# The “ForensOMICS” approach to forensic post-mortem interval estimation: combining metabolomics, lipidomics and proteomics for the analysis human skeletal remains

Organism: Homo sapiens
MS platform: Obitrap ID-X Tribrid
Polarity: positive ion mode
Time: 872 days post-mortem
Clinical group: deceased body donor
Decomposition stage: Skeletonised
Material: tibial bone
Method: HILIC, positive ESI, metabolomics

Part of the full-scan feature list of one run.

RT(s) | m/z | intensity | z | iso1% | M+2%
237 | 421.1687 | 1.2e5 | - | - | -
237 | 174.0867 | 8.3e4 | - | - | -
237 | 251.0993 | 6.7e4 | - | - | -
237 | 267.0764 | 5.1e4 | - | - | -
238 | 133.0603 | 6.4e4 | - | - | -
238 | 113.0705 | 4.9e4 | - | - | -
239 | 505.3886 | 4.3e5 | - | - | -
239 | 144.0802 | 3.7e5 | 1 | 11 | -
239 | 777.5415 | 3.0e5 | - | - | -
239 | 513.8873 | 1.9e5 | - | - | -
239 | 159.0759 | 1.7e5 | - | - | -
239 | 327.1652 | 1.5e5 | - | - | -
239 | 797.4955 | 1.2e5 | 1 | 23 | -
239 | 386.2533 | 9.9e4 | - | - | -
239 | 754.4724 | 9.9e4 | - | - | -
239 | 636.4440 | 8.8e4 | - | - | -
239 | 332.3300 | 7.3e4 | - | - | -
239 | 644.4074 | 7.0e4 | - | - | -
239 | 230.1743 | 6.6e4 | - | - | -
239 | 665.7941 | 6.2e4 | - | - | -
239 | 864.0355 | 6.0e4 | - | - | -
239 | 757.0338 | 5.6e4 | - | - | -
239 | 203.0396 | 5.3e4 | - | - | -
239 | 453.7839 | 5.2e4 | - | - | -
239 | 837.0874 | 5.0e4 | - | - | -
239 | 396.2232 | 4.9e4 | - | - | -
239 | 302.2317 | 4.8e4 | - | - | -
239 | 250.1155 | 4.6e4 | - | - | -
239 | 326.2315 | 4.6e4 | - | - | -
239 | 483.4075 | 4.5e4 | - | - | -
239 | 269.1850 | 4.5e4 | - | - | -
239 | 210.1117 | 4.2e4 | - | - | -
240 | 228.1335 | 6.6e4 | - | - | -
240 | 344.1922 | 4.8e4 | - | - | -
240 | 274.2004 | 2.4e5 | - | - | -
240 | 113.1068 | 1.3e5 | - | - | -
240 | 266.1103 | 1.3e5 | - | - | -
240 | 226.1178 | 8.2e4 | - | - | -
241 | 201.1591 | 1.6e5 | - | - | -
241 | 225.1226 | 6.1e4 | - | - | -
241 | 126.0545 | 4.8e5 | - | - | -
242 | 167.0730 | 3.3e5 | 1 | 10 | -
242 | 388.2687 | 5.2e4 | - | - | -
243 | 479.6426 | 4.4e4 | - | - | -
244 | 257.1851 | 4.6e4 | - | - | -
245 | 732.4589 | 5.3e4 | - | - | -
246 | 158.0242 | 1.5e5 | - | - | -
247 | 203.1383 | 4.2e5 | 1 | 11 | -
247 | 161.1045 | 3.6e5 | - | - | -
247 | 572.4306 | 2.9e5 | - | - | -
247 | 563.0669 | 2.4e5 | 1 | 22 | -
247 | 792.5608 | 2.4e5 | - | - | -
247 | 555.3516 | 2.0e5 | - | - | -
247 | 858.0982 | 1.9e5 | 1 | 22 | -
247 | 526.4301 | 1.8e5 | 1 | 20 | -
247 | 438.3779 | 1.8e5 | 1 | 22 | -
247 | 753.4691 | 1.8e5 | - | - | -
247 | 550.4173 | 1.7e5 | - | - | -
247 | 643.9054 | 1.7e5 | - | - | -
247 | 577.3652 | 1.7e5 | - | - | -
247 | 822.0698 | 1.5e5 | - | - | -
247 | 611.0516 | 1.5e5 | - | - | -
247 | 511.3260 | 1.4e5 | 2 | 73 | -
247 | 778.5449 | 1.4e5 | - | - | -
247 | 788.6068 | 1.4e5 | - | - | -
247 | 744.5809 | 1.3e5 | - | - | -
247 | 596.5079 | 1.3e5 | - | - | -
247 | 563.7361 | 1.3e5 | - | - | -
247 | 901.6220 | 1.3e5 | - | - | -
247 | 128.0814 | 1.2e5 | - | - | -
247 | 549.0607 | 1.2e5 | - | - | -
247 | 555.3118 | 1.2e5 | - | - | -
247 | 656.5287 | 1.2e5 | 1 | 41 | -
247 | 114.0545 | 1.1e5 | - | - | -
247 | 153.0629 | 1.1e5 | - | - | -
247 | 506.3914 | 1.0e5 | - | - | -
247 | 368.2408 | 1.0e5 | - | - | -
247 | 553.0190 | 1.0e5 | - | - | -
247 | 923.6347 | 1.0e5 | 1 | 46 | -
247 | 534.3862 | 1.0e5 | - | - | -
247 | 399.1867 | 9.4e4 | - | - | -
247 | 773.6157 | 8.9e4 | - | - | -
247 | 666.4661 | 8.9e4 | - | - | -
247 | 864.0360 | 8.8e4 | - | - | -
247 | 651.1191 | 7.7e4 | - | - | -
247 | 386.2383 | 7.4e4 | - | - | -
247 | 910.1212 | 7.2e4 | - | - | -
247 | 453.7839 | 7.1e4 | - | - | -
247 | 637.1132 | 6.9e4 | - | - | -
247 | 866.5974 | 6.4e4 | - | - | -
247 | 580.9298 | 6.3e4 | - | - | -
247 | 641.5377 | 6.0e4 | - | - | -
247 | 161.1144 | 5.7e4 | - | - | -
247 | 936.5653 | 5.1e4 | - | - | -
247 | 680.8043 | 5.1e4 | - | - | -
247 | 249.1225 | 5.0e4 | - | - | -
247 | 651.7891 | 5.0e4 | - | - | -
247 | 583.7426 | 4.9e4 | - | - | -
247 | 528.9058 | 4.7e4 | - | - | -
247 | 625.7268 | 4.5e4 | - | - | -
247 | 350.3257 | 4.4e4 | - | - | -
247 | 101.0593 | 3.8e5 | - | - | -
247 | 241.1539 | 1.2e5 | - | - | -
248 | 118.0858 | 2.1e5 | - | - | -
248 | 173.4606 | 1.7e5 | - | - | -
248 | 180.0874 | 7.2e4 | - | - | -
248 | 159.5381 | 5.4e4 | - | - | -
248 | 173.1166 | 4.8e4 | - | - | -
248 | 598.4181 | 4.5e4 | - | - | -
248 | 160.1000 | 1.0e5 | - | - | -
250 | 270.1440 | 1.8e5 | 1 | 19 | -
250 | 292.1262 | 1.2e5 | - | - | -
250 | 258.2055 | 6.4e4 | - | - | -
250 | 300.1545 | 6.0e4 | - | - | -
251 | 384.2235 | 4.4e4 | - | - | -
251 | 386.2534 | 6.5e4 | - | - | -
252 | 140.0814 | 1.7e5 | - | - | -
252 | 196.0963 | 7.2e4 | - | - | -
252 | 242.1168 | 5.7e4 | - | - | -
252 | 441.2447 | 5.0e4 | - | - | -
252 | 133.0313 | 4.8e4 | - | - | -
252 | 322.1363 | 4.5e4 | - | - | -
252 | 201.1228 | 1.3e5 | - | - | -
253 | 188.1639 | 1.8e5 | - | - | -
253 | 195.0871 | 1.0e5 | - | - | -
253 | 174.1483 | 9.7e4 | - | - | -
254 | 197.1278 | 2.1e5 | - | - | -
254 | 268.1534 | 7.1e4 | - | - | -
254 | 139.0473 | 7.1e4 | - | - | -
254 | 156.0763 | 4.3e4 | - | - | -
255 | 196.0686 | 2.6e5 | 1 | 8 | -
255 | 211.0083 | 5.4e4 | - | - | -
255 | 201.1340 | 3.3e5 | 1 | 9 | -
255 | 669.3223 | 4.6e4 | - | - | -
255 | 165.0629 | 4.2e4 | - | - | -
256 | 187.1435 | 1.5e5 | 1 | 16 | -
256 | 885.5471 | 5.0e4 | - | - | -
257 | 177.0240 | 7.8e4 | - | - | -
258 | 145.0966 | 2.1e5 | - | - | -
258 | 124.0865 | 6.2e4 | - | - | -
258 | 184.1325 | 5.7e4 | - | - | -
258 | 199.1435 | 4.7e4 | - | - | -
258 | 201.1955 | 1.3e5 | - | - | -
259 | 126.0545 | 5.1e5 | - | - | -
259 | 379.2485 | 5.1e4 | - | - | -
259 | 194.1169 | 5.4e5 | - | - | -
259 | 173.4612 | 7.3e4 | - | - | -
260 | 256.1898 | 1.1e5 | - | - | -
260 | 284.1958 | 5.0e4 | - | - | -
260 | 252.0946 | 4.9e4 | - | - | -
261 | 539.7168 | 5.4e4 | - | - | -
261 | 625.7269 | 4.5e4 | - | - | -
262 | 208.1325 | 1.7e5 | 1 | 16 | -
262 | 128.1065 | 5.3e4 | - | - | -
262 | 864.0352 | 4.7e4 | - | - | -
262 | 597.5111 | 4.3e4 | - | - | -
264 | 697.4384 | 4.5e4 | - | - | -
265 | 792.0592 | 4.8e5 | - | - | -
265 | 330.2628 | 3.3e5 | 1 | 23 | -
265 | 857.5961 | 2.8e5 | - | - | -
265 | 217.0689 | 2.7e5 | - | - | -
265 | 684.5599 | 1.6e5 | - | - | -
265 | 879.6100 | 1.6e5 | - | - | -
265 | 753.9704 | 1.5e5 | - | - | -
265 | 477.3088 | 1.5e5 | - | - | -
265 | 371.1921 | 1.4e5 | - | - | -
265 | 521.3333 | 1.3e5 | - | - | -
265 | 949.7195 | 1.3e5 | - | - | -
265 | 489.3132 | 1.2e5 | - | - | -
265 | 819.5077 | 1.2e5 | - | - | -
265 | 841.5208 | 1.2e5 | 2 | 77 | -
265 | 418.0582 | 1.1e5 | - | - | -
265 | 423.2742 | 1.1e5 | - | - | -
265 | 626.0610 | 1.0e5 | - | - | -
265 | 349.1826 | 9.7e4 | - | - | -
265 | 822.5704 | 9.6e4 | - | - | -
265 | 568.4765 | 9.2e4 | - | - | -
265 | 565.3589 | 9.0e4 | - | - | -
265 | 238.0426 | 8.5e4 | - | - | -
265 | 345.2306 | 8.4e4 | - | - | -
265 | 614.4819 | 7.5e4 | - | - | -
265 | 888.1078 | 7.1e4 | - | - | -
265 | 261.1300 | 6.8e4 | - | - | -
265 | 885.5463 | 6.8e4 | - | - | -
265 | 437.2349 | 6.8e4 | - | - | -
265 | 554.3918 | 6.0e4 | - | - | -
265 | 798.4983 | 5.8e4 | - | - | -
265 | 285.1548 | 5.7e4 | - | - | -
265 | 253.1401 | 5.7e4 | - | - | -
265 | 584.4716 | 5.7e4 | - | - | -
265 | 375.3465 | 5.6e4 | - | - | -
265 | 924.6376 | 5.5e4 | - | - | -
265 | 393.2092 | 5.5e4 | - | - | -
265 | 600.3815 | 5.4e4 | - | - | -
265 | 967.6614 | 5.3e4 | 2 | 132 | -
265 | 525.0415 | 4.9e4 | - | - | -
265 | 779.0460 | 4.8e4 | - | - | -
265 | 906.6966 | 4.7e4 | - | - | -
265 | 420.0555 | 4.7e4 | - | - | -
265 | 749.5376 | 4.5e4 | - | - | -
